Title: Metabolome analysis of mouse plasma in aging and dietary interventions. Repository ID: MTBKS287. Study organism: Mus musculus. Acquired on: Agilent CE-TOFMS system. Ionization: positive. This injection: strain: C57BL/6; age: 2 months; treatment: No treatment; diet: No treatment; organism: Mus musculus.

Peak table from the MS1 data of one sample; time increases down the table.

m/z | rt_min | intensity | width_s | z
66.973 | 25.59 | 3.2e3 | 7 | -
125.039 | 25.59 | 2.7e3 | 176 | -
66.667 | 25.62 | 4.2e3 | 8 | -
68.020 | 25.62 | 3.8e3 | 13 | -
197.229 | 25.62 | 2.4e3 | 45 | -
66.521 | 25.63 | 5.2e3 | 5 | -
251.073 | 25.64 | 2.9e3 | 69 | -
165.014 | 25.65 | 2.8e3 | 7 | -
267.234 | 25.65 | 2.3e3 | 13 | -
116.996 | 25.68 | 5.3e3 | 21 | -
66.564 | 25.68 | 4.8e3 | 3 | -
101.009 | 25.68 | 2.9e3 | 44 | -
93.053 | 25.69 | 3.2e3 | 4 | -
223.106 | 25.69 | 2.2e3 | 3 | -
385.291 | 25.71 | 2.4e3 | 4 | -
65.977 | 25.72 | 8.9e3 | 6 | -
67.365 | 25.74 | 2.4e3 | 5 | -
297.239 | 25.78 | 2.6e3 | 5 | -
385.298 | 25.78 | 2.4e3 | 15 | -
66.390 | 25.79 | 5.7e3 | 5 | -
251.073 | 25.79 | 2.5e3 | 29 | -
66.409 | 25.80 | 5.6e3 | 5 | -
162.995 | 25.80 | 3.7e3 | 10 | -
162.991 | 25.81 | 4.3e3 | 48 | -
93.050 | 25.81 | 3.7e3 | 11 | -
66.804 | 25.81 | 3.5e3 | 5 | -
201.112 | 25.81 | 2.2e3 | 7 | -
68.020 | 25.82 | 3.8e3 | 5 | -
66.955 | 25.82 | 3.2e3 | 5 | -
67.455 | 25.82 | 2.2e3 | 6 | -
66.465 | 25.89 | 5.2e3 | 4 | -
68.015 | 25.89 | 3.9e3 | 5 | -
97.211 | 25.89 | 2.3e3 | 5 | -
135.028 | 25.90 | 3.8e3 | 47 | -
107.073 | 25.90 | 3.1e3 | 4 | -
66.559 | 25.91 | 4.7e3 | 6 | -
66.587 | 25.91 | 4.6e3 | 4 | -
67.200 | 25.93 | 3.0e3 | 5 | -
182.033 | 25.94 | 3.0e3 | 46 | -
429.319 | 25.94 | 2.3e3 | 415 | -
487.358 | 25.95 | 3.5e3 | 63 | -
66.024 | 25.97 | 8.8e3 | 10 | -
267.228 | 25.97 | 2.4e3 | 17 | -
107.069 | 25.99 | 3.4e3 | 17 | -
65.916 | 26.01 | 1.0e4 | 5 | -
93.050 | 26.01 | 3.5e3 | 19 | -
165.016 | 26.01 | 2.8e3 | 4 | -
66.992 | 26.04 | 3.2e3 | 4 | -
67.455 | 26.04 | 2.3e3 | 5 | -
201.112 | 26.04 | 2.3e3 | 14 | -
68.021 | 26.08 | 3.7e3 | 14 | -
97.171 | 26.09 | 4.7e3 | 58 | -
67.276 | 26.09 | 2.7e3 | 5 | -
65.818 | 26.10 | 1.2e4 | 5 | -
67.210 | 26.10 | 3.0e3 | 4 | -
66.182 | 26.11 | 1.3e4 | 5 | -
93.053 | 26.11 | 3.4e3 | 5 | -
66.950 | 26.12 | 3.2e3 | 3 | -
165.008 | 26.12 | 2.8e3 | 16 | -
97.211 | 26.12 | 2.3e3 | 6 | -
107.072 | 26.13 | 3.3e3 | 11 | -
297.245 | 26.15 | 3.1e3 | 17 | -
385.298 | 26.19 | 2.5e3 | 15 | 1
65.771 | 26.20 | 1.3e4 | 6 | -
116.997 | 26.20 | 4.6e3 | 5 | -
64.020 | 26.25 | 2.8e3 | 43 | -
66.024 | 26.28 | 8.9e3 | 12 | -
66.371 | 26.29 | 6.1e3 | 11 | -
162.996 | 26.30 | 3.2e3 | 5 | -
67.030 | 26.30 | 3.0e3 | 4 | -
100.076 | 26.30 | 2.8e3 | 705 | -
83.149 | 26.30 | 2.4e3 | 19 | -
107.073 | 26.31 | 4.0e3 | 17 | -
64.016 | 26.31 | 2.3e3 | 9 | -
162.991 | 26.32 | 4.0e3 | 24 | -
251.073 | 26.33 | 2.4e3 | 7 | -
116.996 | 26.35 | 5.0e3 | 11 | -
165.008 | 26.38 | 2.8e3 | 13 | -
182.033 | 26.41 | 3.0e3 | 27 | -
201.112 | 26.43 | 2.3e3 | 25 | -
68.018 | 26.45 | 4.1e3 | 31 | -
67.394 | 26.45 | 2.4e3 | 5 | -
161.059 | 26.47 | 5.4e3 | 481 | -
93.053 | 26.47 | 3.5e3 | 12 | -
297.239 | 26.48 | 2.8e3 | 19 | -
68.075 | 26.48 | 2.8e3 | 5 | -
67.370 | 26.48 | 2.4e3 | 7 | -
66.258 | 26.49 | 7.3e3 | 9 | -
125.039 | 26.49 | 2.7e3 | 95 | -
66.230 | 26.50 | 8.0e3 | 3 | -
66.662 | 26.50 | 4.1e3 | 5 | -
97.171 | 26.51 | 5.3e3 | 89 | -
116.986 | 26.51 | 4.9e3 | 10 | -
117.008 | 26.51 | 2.9e3 | 10 | -
162.990 | 26.52 | 3.8e3 | 5 | -
67.200 | 26.54 | 3.1e3 | 5 | -
66.277 | 26.55 | 7.4e3 | 6 | -
151.094 | 26.55 | 5.1e3 | 51 | -
107.069 | 26.55 | 3.7e3 | 3 | -
116.996 | 26.59 | 5.3e3 | 13 | -
162.995 | 26.59 | 3.7e3 | 13 | -
87.081 | 26.59 | 2.8e3 | 41 | -
66.945 | 26.60 | 3.3e3 | 5 | -
84.962 | 26.60 | 3.0e3 | 116 | -
68.022 | 26.65 | 3.9e3 | 28 | -
162.995 | 26.67 | 3.8e3 | 12 | -
107.069 | 26.67 | 3.8e3 | 3 | -
183.211 | 26.67 | 2.3e3 | 209 | -
66.709 | 26.68 | 4.2e3 | 4 | -
135.028 | 26.68 | 3.8e3 | 26 | -
165.009 | 26.68 | 2.7e3 | 15 | -
97.211 | 26.69 | 2.4e3 | 9 | -
251.073 | 26.70 | 2.6e3 | 23 | -
297.245 | 26.71 | 2.5e3 | 21 | -
66.832 | 26.72 | 3.7e3 | 7 | -
67.266 | 26.72 | 2.7e3 | 3 | -
65.996 | 26.73 | 8.9e3 | 9 | -
267.234 | 26.74 | 2.3e3 | 13 | -
66.606 | 26.75 | 4.4e3 | 6 | -
67.167 | 26.77 | 4.0e3 | 9 | -
93.050 | 26.77 | 3.8e3 | 4 | -
66.794 | 26.77 | 3.8e3 | 4 | -
182.038 | 26.77 | 3.0e3 | 7 | -
83.149 | 26.78 | 2.4e3 | 12 | -
116.997 | 26.79 | 4.5e3 | 5 | -
67.238 | 26.81 | 2.8e3 | 6 | -
66.160 | 26.82 | 1.3e4 | 9 | -
66.024 | 26.83 | 8.4e3 | 5 | -
223.102 | 26.84 | 2.2e3 | 73 | -
66.188 | 26.85 | 1.2e4 | 5 | -
87.081 | 26.89 | 2.8e3 | 90 | -
385.291 | 26.91 | 3.1e3 | 20 | -
67.266 | 26.91 | 2.7e3 | 3 | -
66.437 | 26.93 | 5.7e3 | 7 | -
311.254 | 26.93 | 5.1e3 | 290 | -
97.202 | 26.94 | 2.3e3 | 11 | -
66.936 | 26.97 | 3.2e3 | 5 | -
93.050 | 26.98 | 3.6e3 | 13 | -
67.025 | 26.99 | 3.2e3 | 10 | -
101.009 | 26.99 | 3.2e3 | 73 | -
165.063 | 27.00 | 8.7e3 | 536 | -
116.996 | 27.00 | 5.8e3 | 6 | -
134.039 | 27.00 | 3.9e3 | 1025 | -
137.032 | 27.00 | 2.8e3 | 235 | -
162.995 | 27.01 | 4.7e3 | 9 | -
93.053 | 27.01 | 3.4e3 | 13 | -
165.009 | 27.01 | 2.8e3 | 9 | -
251.079 | 27.01 | 2.4e3 | 7 | -
135.028 | 27.02 | 3.8e3 | 7 | -
64.980 | 27.05 | 2.6e3 | 10 | -
385.297 | 27.05 | 2.2e3 | 5 | 1
68.071 | 27.09 | 2.5e3 | 13 | -
67.427 | 27.09 | 2.4e3 | 9 | -
66.160 | 27.10 | 1.2e4 | 4 | -
68.018 | 27.10 | 4.1e3 | 5 | -
107.069 | 27.11 | 3.7e3 | 15 | -
107.072 | 27.12 | 3.4e3 | 18 | -
67.436 | 27.12 | 2.3e3 | 5 | -
55.037 | 27.15 | 1.0e4 | 4 | -
162.990 | 27.18 | 4.0e3 | 18 | -
135.024 | 27.18 | 3.6e3 | 4 | -
267.228 | 27.18 | 2.2e3 | 15 | -
151.094 | 27.19 | 4.8e3 | 167 | -
66.634 | 27.19 | 4.3e3 | 8 | -
116.996 | 27.20 | 5.0e3 | 7 | -
135.028 | 27.20 | 3.9e3 | 26 | -
93.050 | 27.21 | 3.8e3 | 12 | -
68.020 | 27.21 | 3.7e3 | 3 | -
385.291 | 27.22 | 2.7e3 | 15 | -
64.018 | 27.25 | 2.7e3 | 11 | -
66.160 | 27.27 | 1.3e4 | 9 | -
65.921 | 27.27 | 9.4e3 | 7 | -
67.380 | 27.27 | 2.3e3 | 6 | -
425.219 | 27.28 | 7.0e3 | 93 | -
487.358 | 27.28 | 2.9e3 | 19 | -
66.024 | 27.29 | 8.8e3 | 10 | -
68.016 | 27.29 | 4.1e3 | 8 | -
97.212 | 27.31 | 2.6e3 | 17 | -
66.681 | 27.34 | 4.2e3 | 4 | -
182.033 | 27.34 | 3.1e3 | 35 | -
67.289 | 27.38 | 2.7e3 | 6 | -
311.260 | 27.40 | 4.3e3 | 17 | -
107.073 | 27.40 | 3.3e3 | 5 | -
68.076 | 27.40 | 2.5e3 | 4 | -
83.149 | 27.40 | 2.5e3 | 31 | -
97.216 | 27.40 | 2.3e3 | 7 | -
93.051 | 27.41 | 3.7e3 | 23 | -
251.073 | 27.41 | 2.9e3 | 47 | -
68.022 | 27.43 | 4.0e3 | 5 | -
67.427 | 27.43 | 2.4e3 | 6 | -
129.029 | 27.44 | 1.3e4 | 14 | -
67.389 | 27.44 | 2.5e3 | 12 | -
385.298 | 27.44 | 2.5e3 | 8 | -
97.202 | 27.44 | 2.3e3 | 5 | -
68.068 | 27.47 | 2.5e3 | 4 | -
66.756 | 27.48 | 3.9e3 | 5 | -
116.997 | 27.49 | 4.7e3 | 5 | -
135.024 | 27.49 | 3.8e3 | 7 | -
66.357 | 27.50 | 6.1e3 | 7 | -
66.230 | 27.53 | 8.0e3 | 10 | -
66.926 | 27.54 | 3.3e3 | 13 | -
107.069 | 27.55 | 3.5e3 | 4 | -
67.219 | 27.55 | 3.0e3 | 6 | -
182.033 | 27.55 | 3.0e3 | 14 | -
116.986 | 27.57 | 4.6e3 | 6 | -
487.358 | 27.57 | 3.0e3 | 29 | -
67.238 | 27.57 | 2.9e3 | 8 | -
64.019 | 27.59 | 2.5e3 | 8 | -
66.024 | 27.60 | 8.6e3 | 9 | -
385.298 | 27.60 | 2.5e3 | 4 | -
129.033 | 27.61 | 1.3e4 | 19 | -
311.254 | 27.61 | 4.8e3 | 7 | -
385.290 | 27.61 | 2.5e3 | 20 | -
51.106 | 27.61 | 2.2e3 | 70 | -
66.347 | 27.62 | 6.5e3 | 9 | -
66.629 | 27.63 | 4.5e3 | 5 | -
66.587 | 27.64 | 4.6e3 | 5 | -
67.191 | 27.64 | 3.0e3 | 4 | -
297.245 | 27.64 | 2.8e3 | 16 | -
425.219 | 27.67 | 7.0e3 | 48 | -
93.053 | 27.70 | 3.1e3 | 5 | -
67.162 | 27.71 | 3.4e3 | 5 | -
457.352 | 27.71 | 3.2e3 | 180 | -
66.253 | 27.72 | 7.5e3 | 9 | -
66.738 | 27.72 | 3.9e3 | 8 | -
107.072 | 27.73 | 3.4e3 | 15 | -
66.644 | 27.74 | 4.4e3 | 5 | -
97.171 | 27.74 | 3.5e3 | 12 | -
101.009 | 27.81 | 3.0e3 | 63 | -
67.257 | 27.81 | 2.6e3 | 6 | -
116.996 | 27.82 | 5.1e3 | 25 | -
66.672 | 27.82 | 4.5e3 | 5 | -
66.785 | 27.82 | 3.7e3 | 5 | -
182.033 | 27.82 | 3.4e3 | 17 | -
64.016 | 27.82 | 2.5e3 | 25 | -
162.995 | 27.83 | 3.9e3 | 13 | -
201.112 | 27.83 | 2.6e3 | 22 | -
165.015 | 27.85 | 3.1e3 | 4 | -
68.080 | 27.85 | 2.6e3 | 4 | -
183.211 | 27.88 | 2.3e3 | 66 | -
64.872 | 27.91 | 2.2e3 | 5 | -
158.089 | 27.93 | 3.4e3 | 999 | -
182.038 | 27.93 | 2.5e3 | 18 | -
67.351 | 27.93 | 2.4e3 | 4 | -
65.864 | 27.94 | 1.1e4 | 7 | -
107.069 | 27.95 | 3.2e3 | 5 | -
84.959 | 27.95 | 2.6e3 | 7 | -
67.026 | 28.00 | 3.1e3 | 4 | -
117.010 | 28.01 | 2.9e3 | 10 | -
67.318 | 28.01 | 2.6e3 | 11 | -
97.171 | 28.02 | 3.7e3 | 23 | -
66.206 | 28.03 | 9.8e3 | 5 | -
83.149 | 28.03 | 2.4e3 | 5 | -
65.757 | 28.04 | 1.3e4 | 7 | -
93.019 | 28.04 | 7.4e3 | 1611 | -
197.229 | 28.05 | 2.2e3 | 135 | -
66.230 | 28.07 | 7.7e3 | 5 | -
64.016 | 28.07 | 2.4e3 | 12 | -
182.038 | 28.08 | 2.8e3 | 9 | -
67.285 | 28.09 | 2.6e3 | 10 | -
65.944 | 28.10 | 9.4e3 | 5 | -
101.012 | 28.11 | 2.4e3 | 6 | -
97.203 | 28.11 | 2.4e3 | 8 | -
66.168 | 28.12 | 1.2e4 | 7 | -
297.239 | 28.12 | 2.7e3 | 9 | -
93.052 | 28.13 | 3.8e3 | 17 | -
487.358 | 28.13 | 2.9e3 | 17 | -
107.069 | 28.14 | 3.6e3 | 13 | -
66.738 | 28.15 | 4.0e3 | 7 | -
66.549 | 28.17 | 4.7e3 | 7 | -
64.984 | 28.18 | 2.7e3 | 9 | -
67.200 | 28.20 | 3.0e3 | 11 | -
203.078 | 28.23 | 3.3e3 | 364 | -
487.366 | 28.23 | 2.7e3 | 7 | 1
385.291 | 28.23 | 2.6e3 | 22 | -
66.347 | 28.25 | 6.5e3 | 9 | -
66.714 | 28.25 | 4.0e3 | 8 | -
66.917 | 28.25 | 3.3e3 | 7 | -
165.008 | 28.25 | 3.2e3 | 67 | -
182.033 | 28.28 | 3.0e3 | 20 | -
65.968 | 28.29 | 8.9e3 | 8 | -
162.991 | 28.29 | 4.4e3 | 11 | -
385.298 | 28.30 | 2.3e3 | 6 | -
66.662 | 28.31 | 4.2e3 | 4 | -
66.804 | 28.31 | 3.6e3 | 6 | -
66.898 | 28.32 | 3.3e3 | 7 | -
425.213 | 28.33 | 6.0e3 | 5 | -
93.050 | 28.35 | 4.1e3 | 14 | -
107.069 | 28.35 | 3.7e3 | 5 | -
66.785 | 28.37 | 3.7e3 | 6 | -
129.033 | 28.38 | 1.2e4 | 5 | -
64.020 | 28.38 | 2.5e3 | 21 | -
311.254 | 28.40 | 4.6e3 | 27 | -
297.245 | 28.41 | 2.5e3 | 13 | -
162.990 | 28.42 | 3.8e3 | 15 | -
487.358 | 28.42 | 2.8e3 | 15 | -
311.260 | 28.48 | 4.3e3 | 4 | -
425.219 | 28.49 | 6.9e3 | 46 | -
101.009 | 28.49 | 3.2e3 | 55 | -
297.239 | 28.49 | 2.7e3 | 7 | -
97.211 | 28.49 | 2.4e3 | 7 | -
135.028 | 28.50 | 4.1e3 | 174 | -
107.073 | 28.51 | 3.5e3 | 6 | -
66.343 | 28.52 | 6.1e3 | 7 | -
83.149 | 28.53 | 2.5e3 | 5 | -
67.489 | 28.53 | 2.3e3 | 5 | -
182.038 | 28.54 | 2.5e3 | 10 | -
116.986 | 28.55 | 4.4e3 | 7 | -
117.010 | 28.55 | 2.8e3 | 5 | -
182.033 | 28.57 | 3.2e3 | 36 | -
165.014 | 28.57 | 2.5e3 | 8 | -
487.358 | 28.59 | 2.9e3 | 11 | -
68.019 | 28.60 | 4.0e3 | 20 | -
66.469 | 28.61 | 5.1e3 | 7 | -
66.799 | 28.61 | 3.8e3 | 8 | -
107.069 | 28.62 | 3.6e3 | 6 | -
116.996 | 28.65 | 5.0e3 | 6 | -
64.020 | 28.68 | 2.6e3 | 11 | -
67.304 | 28.70 | 2.5e3 | 4 | -
83.149 | 28.70 | 2.4e3 | 9 | -
107.072 | 28.71 | 3.4e3 | 11 | -
66.851 | 28.72 | 3.5e3 | 5 | -
65.930 | 28.73 | 9.6e3 | 4 | -
67.182 | 28.73 | 3.3e3 | 5 | -
125.039 | 28.73 | 2.9e3 | 69 | -
487.366 | 28.74 | 2.7e3 | 11 | -
93.050 | 28.75 | 3.8e3 | 16 | -
67.361 | 28.75 | 2.4e3 | 7 | -
66.502 | 28.77 | 5.1e3 | 7 | -
66.813 | 28.77 | 3.9e3 | 11 | -
65.827 | 28.78 | 1.2e4 | 6 | -
66.549 | 28.78 | 4.9e3 | 11 | -
66.024 | 28.79 | 8.8e3 | 3 | -
66.606 | 28.80 | 4.6e3 | 6 | -
116.996 | 28.81 | 5.1e3 | 5 | -
67.238 | 28.81 | 2.8e3 | 9 | -
251.073 | 28.81 | 2.7e3 | 25 | -
165.014 | 28.82 | 3.0e3 | 9 | -
179.030 | 28.84 | 3.9e3 | 1497 | -
385.298 | 28.85 | 2.2e3 | 25 | -
129.033 | 28.88 | 1.3e4 | 13 | -
97.171 | 28.90 | 8.1e3 | 29 | -
87.042 | 28.90 | 5.0e3 | 517 | -
65.996 | 28.91 | 8.8e3 | 6 | -
66.187 | 28.92 | 1.2e4 | 5 | -
162.991 | 28.92 | 4.0e3 | 9 | -
64.019 | 28.93 | 2.4e3 | 7 | -
67.295 | 28.95 | 2.5e3 | 7 | -
66.253 | 28.98 | 7.4e3 | 5 | -
385.298 | 29.00 | 2.4e3 | 5 | -
66.019 | 29.04 | 8.7e3 | 6 | -
66.456 | 29.04 | 5.6e3 | 8 | -
125.039 | 29.08 | 3.0e3 | 33 | -
51.106 | 29.08 | 2.2e3 | 85 | -
297.239 | 29.10 | 2.9e3 | 14 | -
66.917 | 29.11 | 3.3e3 | 5 | -
66.484 | 29.13 | 5.2e3 | 6 | -
116.986 | 29.13 | 4.7e3 | 19 | -
117.010 | 29.13 | 3.0e3 | 19 | -
197.229 | 29.13 | 2.4e3 | 103 | -
162.990 | 29.14 | 4.4e3 | 12 | -
84.959 | 29.14 | 2.7e3 | 7 | -
267.228 | 29.14 | 2.2e3 | 7 | -
65.939 | 29.15 | 9.5e3 | 5 | -
137.032 | 29.15 | 3.3e3 | 197 | -
182.033 | 29.17 | 3.2e3 | 7 | -
165.015 | 29.20 | 2.8e3 | 7 | -
68.023 | 29.23 | 4.0e3 | 15 | -
64.016 | 29.23 | 2.5e3 | 17 | -
64.961 | 29.24 | 2.3e3 | 5 | -
65.780 | 29.25 | 1.2e4 | 7 | -
66.441 | 29.25 | 5.8e3 | 5 | -
182.038 | 29.25 | 3.1e3 | 17 | -
116.997 | 29.27 | 4.6e3 | 12 | -
101.013 | 29.27 | 2.9e3 | 6 | -
66.625 | 29.29 | 4.6e3 | 10 | -
100.076 | 29.29 | 2.6e3 | 441 | -
66.705 | 29.30 | 4.1e3 | 6 | -
129.029 | 29.31 | 1.3e4 | 9 | -
66.917 | 29.32 | 3.3e3 | 9 | -
201.112 | 29.32 | 2.2e3 | 21 | -
66.531 | 29.33 | 4.9e3 | 7 | -
267.234 | 29.33 | 2.3e3 | 21 | -
267.228 | 29.34 | 2.6e3 | 7 | -
67.588 | 29.34 | 2.3e3 | 3 | -
107.072 | 29.35 | 3.6e3 | 40 | -
83.149 | 29.37 | 2.5e3 | 39 | -
311.254 | 29.38 | 5.0e3 | 61 | -
65.883 | 29.39 | 1.0e4 | 6 | -
425.219 | 29.39 | 6.4e3 | 19 | -
66.808 | 29.39 | 3.7e3 | 5 | -
93.053 | 29.39 | 3.3e3 | 6 | -
66.987 | 29.39 | 3.1e3 | 3 | -
297.245 | 29.39 | 2.4e3 | 13 | -
66.230 | 29.40 | 8.0e3 | 6 | -
66.019 | 29.41 | 8.8e3 | 5 | -
66.446 | 29.43 | 5.6e3 | 4 | -
93.050 | 29.43 | 3.9e3 | 34 | -
66.728 | 29.44 | 4.1e3 | 7 | -
66.277 | 29.45 | 7.0e3 | 5 | -
